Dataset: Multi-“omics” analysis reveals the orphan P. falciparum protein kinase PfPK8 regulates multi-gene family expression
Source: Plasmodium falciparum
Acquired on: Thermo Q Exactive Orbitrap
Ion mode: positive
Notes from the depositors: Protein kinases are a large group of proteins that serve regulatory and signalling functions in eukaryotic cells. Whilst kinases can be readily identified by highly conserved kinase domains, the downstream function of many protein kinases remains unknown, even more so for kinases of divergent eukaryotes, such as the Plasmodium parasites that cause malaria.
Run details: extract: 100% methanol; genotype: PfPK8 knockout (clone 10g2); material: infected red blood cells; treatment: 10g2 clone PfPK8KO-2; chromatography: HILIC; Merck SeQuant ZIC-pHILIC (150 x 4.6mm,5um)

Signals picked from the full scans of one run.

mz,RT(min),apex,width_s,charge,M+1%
308.054,13.59,2.0e5,9,-,-
134.027,13.59,2.0e5,14,-,-
274.187,13.59,1.8e5,15,-,-
136.056,13.59,1.7e5,13,-,-
571.308,13.59,1.6e5,20,-,-
307.213,13.59,1.5e5,17,-,-
596.216,13.60,4.5e5,13,-,-
342.166,13.60,1.8e5,49,-,-
314.280,13.60,1.6e5,44,-,-
368.145,13.60,1.5e5,8,-,-
414.290,13.60,1.2e5,6,-,-
1043.196,13.60,1.2e5,11,-,-
193.068,13.62,2.5e5,15,-,-
303.166,13.63,2.6e5,14,-,-
481.246,13.63,1.5e5,9,-,-
384.150,13.65,5.9e5,17,-,-
299.085,13.65,5.1e5,13,-,-
340.303,13.65,4.8e5,5,2,39
348.115,13.65,4.3e5,5,-,-
340.225,13.65,3.5e5,5,-,-
407.110,13.65,3.0e5,16,-,-
385.182,13.65,2.7e5,5,-,-
316.150,13.65,1.9e5,24,-,-
479.199,13.65,1.9e5,12,-,-
259.093,13.65,1.5e5,10,-,-
380.166,13.65,1.4e5,5,-,-
315.059,13.67,2.9e5,13,-,-
593.243,13.67,1.6e5,12,-,-
597.219,13.67,1.2e5,13,-,-
413.177,13.68,1.6e5,13,-,-
247.104,13.68,1.2e5,18,-,-
422.106,13.70,1.5e5,12,-,-
214.091,13.73,1.2e6,28,-,-
219.047,13.73,8.3e5,12,1,10
179.055,13.73,4.6e5,13,-,-
406.131,13.73,4.0e5,12,1,20
230.066,13.73,2.5e5,14,-,-
534.201,13.73,1.6e5,13,-,-
197.066,13.73,1.4e5,10,-,-
133.049,13.73,1.4e5,12,-,-
260.169,13.73,1.3e5,16,-,-
401.176,13.73,1.2e5,12,-,-
235.022,13.75,2.0e5,11,-,-
248.076,13.75,1.5e5,14,-,-
419.315,13.75,1.3e5,15,-,-
300.085,13.76,1.6e5,16,-,-
212.068,13.76,1.5e5,8,-,-
457.270,13.76,1.3e5,11,-,-
553.264,13.76,1.3e5,12,-,-
340.303,13.78,5.4e5,16,-,-
290.172,13.78,3.5e5,15,-,-
235.689,13.78,3.1e5,23,-,-
340.203,13.78,3.0e5,11,-,-
268.164,13.78,2.4e5,9,-,-
453.410,13.78,2.0e5,10,-,-
155.043,13.78,1.8e5,8,-,-
569.192,13.78,1.4e5,9,-,-
88.076,13.78,1.3e5,15,-,-
90.055,13.80,1.3e5,17,-,-
309.129,13.81,6.0e5,16,1,19
170.042,13.81,4.4e5,10,-,-
205.068,13.81,3.7e5,11,-,-
566.218,13.81,2.4e5,11,-,-
255.059,13.81,2.1e5,9,-,-
335.064,13.81,1.3e5,12,-,-
304.175,13.81,1.2e5,7,-,-
233.077,13.83,1.2e6,11,-,-
212.112,13.83,7.8e5,34,-,-
133.061,13.83,6.1e5,14,-,-
144.138,13.83,5.3e5,198,-,-
190.071,13.83,4.7e5,10,-,-
156.077,13.83,4.3e5,64,-,-
111.044,13.83,3.9e5,7,-,-
147.065,13.83,3.5e5,5,-,-
130.966,13.83,3.1e5,5,-,-
129.055,13.83,2.1e5,7,-,-
148.076,13.83,2.0e5,15,-,-
165.076,13.83,1.8e5,10,-,-
547.211,13.83,1.8e5,13,-,-
334.185,13.83,1.7e5,6,-,-
544.236,13.83,1.7e5,13,-,-
186.016,13.83,1.6e5,5,-,-
115.075,13.83,1.5e5,20,-,-
164.092,13.83,1.5e5,4,-,-
146.165,13.83,1.5e5,13,-,-
150.065,13.83,1.4e5,16,-,-
150.027,13.83,1.4e5,11,-,-
470.261,13.83,1.2e5,12,-,-
161.081,13.83,1.2e5,12,-,-
183.086,13.84,8.8e5,13,-,-
285.069,13.84,6.3e5,9,-,-
301.043,13.84,3.7e5,10,-,-
200.201,13.84,2.8e5,76,-,-
148.065,13.84,2.1e5,22,-,-
340.717,13.84,1.8e5,15,-,-
508.261,13.84,1.8e5,9,-,-
258.181,13.84,1.6e5,67,-,-
458.236,13.84,1.3e5,11,-,-
273.052,13.84,1.2e5,6,-,-
271.033,13.84,1.2e5,9,-,-
304.114,13.86,3.8e5,10,-,-
253.085,13.86,3.2e5,13,-,-
148.040,13.86,1.5e5,5,-,-
380.130,13.86,1.5e5,5,-,-
204.098,13.86,1.5e5,7,-,-
686.098,13.88,8.7e5,11,1,29
410.141,13.88,7.0e5,9,1,24
361.208,13.88,2.6e5,12,-,-
148.072,13.88,2.4e5,14,-,-
245.077,13.89,2.3e5,11,-,-
366.151,13.89,1.6e5,6,-,-
598.417,13.89,1.2e5,8,-,-
102.055,13.91,3.0e5,14,-,-
676.106,13.91,2.5e5,8,-,-
200.113,13.91,2.1e5,8,-,-
412.304,13.91,1.7e5,13,-,-
675.106,13.92,6.3e5,10,2,48
100.112,13.92,2.3e5,24,-,-
702.071,13.92,1.8e5,10,-,-
134.045,13.94,7.3e5,14,-,-
412.138,13.94,3.6e5,11,-,-
462.349,13.94,1.6e5,4,-,-
303.068,13.96,1.3e6,13,-,-
1006.662,13.96,6.2e5,8,-,-
570.170,13.96,4.8e5,11,-,-
1007.161,13.96,3.7e5,9,-,-
167.034,13.96,3.2e5,20,-,-
966.175,13.96,3.2e5,10,-,-
340.314,13.96,2.7e5,16,-,-
969.185,13.96,1.9e5,9,-,-
235.634,13.96,1.8e5,8,-,-
333.021,13.96,1.6e5,13,-,-
320.094,13.96,1.6e5,12,-,-
212.122,13.96,1.3e5,14,-,-
995.671,13.97,9.7e5,6,2,94
267.097,13.97,8.2e5,9,-,-
342.141,13.97,7.1e5,9,-,-
136.062,13.97,6.9e5,15,-,-
664.235,13.97,6.9e5,13,-,-
664.209,13.97,4.6e5,9,-,-
828.647,13.97,3.2e5,9,2,71
289.164,13.97,2.7e5,12,-,-
1160.198,13.97,2.6e5,6,-,-
195.122,13.97,2.5e5,5,-,-
358.234,13.97,2.1e5,5,-,-
136.057,13.97,2.0e5,9,-,-
190.107,13.97,1.9e5,14,-,-
703.574,13.97,1.7e5,5,-,-
524.057,13.99,1.2e6,13,1,30
97.029,13.99,3.4e5,10,-,-
305.064,13.99,2.0e5,3,-,-
163.075,13.99,1.8e5,5,-,-
428.035,14.00,1.2e6,13,1,8
1149.211,14.00,8.1e5,8,2,84
308.033,14.00,7.9e5,14,-,-
308.160,14.00,5.3e5,8,-,-
332.529,14.00,4.4e5,12,-,-
332.615,14.00,4.1e5,13,-,-
456.209,14.00,2.8e5,15,-,-
334.260,14.00,2.2e5,4,-,-
166.027,14.00,1.8e5,11,-,-
971.700,14.02,5.2e5,10,-,-
332.520,14.03,6.4e5,13,-,-
497.198,14.03,5.8e5,16,-,-
663.998,14.03,5.8e5,9,-,-
290.081,14.03,3.5e5,13,-,-
982.190,14.03,1.8e5,13,-,-
542.027,14.03,1.2e5,6,-,-
308.149,14.05,1.1e6,6,-,-
233.059,14.06,8.2e5,16,-,-
162.022,14.06,3.8e5,14,-,-
174.087,14.06,2.5e5,10,-,-
107.911,14.06,2.3e5,8,-,-
142.032,14.06,2.3e5,8,-,-
230.078,14.06,2.1e5,6,-,-
214.119,14.06,1.3e5,10,-,-
179.048,14.08,1.2e6,15,-,-
291.064,14.08,7.3e5,17,-,-
247.140,14.08,2.5e5,9,-,-
425.167,14.08,2.5e5,13,-,-
710.309,14.10,5.1e5,15,1,46
1124.739,14.10,4.2e5,9,2,95
245.059,14.11,2.5e5,11,-,-
462.350,14.11,1.8e5,8,-,-
452.359,14.11,1.6e5,9,-,-
104.071,14.13,1.1e6,99,-,-
146.081,14.13,7.4e5,5,-,-
519.179,14.13,4.7e5,23,-,-
245.629,14.13,4.6e5,10,-,-
355.658,14.13,4.4e5,6,-,-
213.090,14.13,3.5e5,10,-,-
237.565,14.13,3.4e5,6,-,-
97.028,14.13,3.3e5,5,-,-
220.101,14.13,2.6e5,4,-,-
526.373,14.13,2.6e5,7,-,-
133.086,14.13,2.4e5,5,-,-
200.068,14.13,2.0e5,6,-,-
334.186,14.13,1.2e5,8,-,-
130.086,14.13,1.2e5,11,-,-
214.100,14.13,1.2e5,25,-,-
